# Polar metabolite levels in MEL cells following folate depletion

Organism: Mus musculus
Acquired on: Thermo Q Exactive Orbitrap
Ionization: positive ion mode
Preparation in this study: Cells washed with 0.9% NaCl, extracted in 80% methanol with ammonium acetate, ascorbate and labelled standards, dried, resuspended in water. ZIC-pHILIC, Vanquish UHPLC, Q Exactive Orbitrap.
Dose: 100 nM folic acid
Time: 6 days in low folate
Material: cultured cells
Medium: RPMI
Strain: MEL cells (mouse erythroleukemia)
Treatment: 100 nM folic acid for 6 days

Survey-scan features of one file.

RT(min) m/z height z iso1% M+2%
12.19 417.969 6.6e5 1 7 13
12.19 824.971 1.8e5 - - -
12.19 123.040 1.6e5 - - -
12.19 434.996 1.2e5 - - -
12.19 846.947 8.7e4 - - -
12.19 439.939 8.6e4 - - -
12.19 151.096 8.1e4 - - -
12.19 156.102 5.5e4 - - -
12.19 466.013 5.5e4 - - -
12.19 152.057 5.4e4 - - -
12.19 172.097 5.3e4 - - -
12.21 426.991 5.4e4 - - -
12.23 128.107 3.6e5 - - -
12.23 292.982 2.4e5 - - -
12.23 358.029 1.0e5 - - -
12.23 246.133 6.5e4 - - -
12.23 176.994 6.1e4 - - -
12.23 218.974 5.8e4 - - -
12.25 310.008 7.4e5 1 6 1
12.27 210.061 6.8e5 - - -
12.27 362.985 2.7e5 - - -
12.27 698.971 8.9e4 - - -
12.27 193.034 8.2e4 - - -
12.27 185.092 6.6e4 - - -
12.27 384.967 5.8e4 - - -
12.27 289.980 5.6e4 - - -
12.27 400.970 5.5e4 - - -
12.29 256.030 4.0e5 1 14 15
12.29 313.034 7.0e4 - - -
12.29 314.964 6.9e4 - - -
12.31 297.056 2.9e5 1 17 15
12.31 272.007 1.6e5 - - -
12.31 360.068 1.2e5 - - -
12.31 230.990 1.1e5 - - -
12.31 142.938 7.4e4 - - -
12.31 158.117 6.7e4 - - -
12.32 364.202 1.9e5 2 32 -
12.32 372.238 1.2e5 - - -
12.34 236.998 1.1e5 - - -
12.34 274.040 9.5e4 - - -
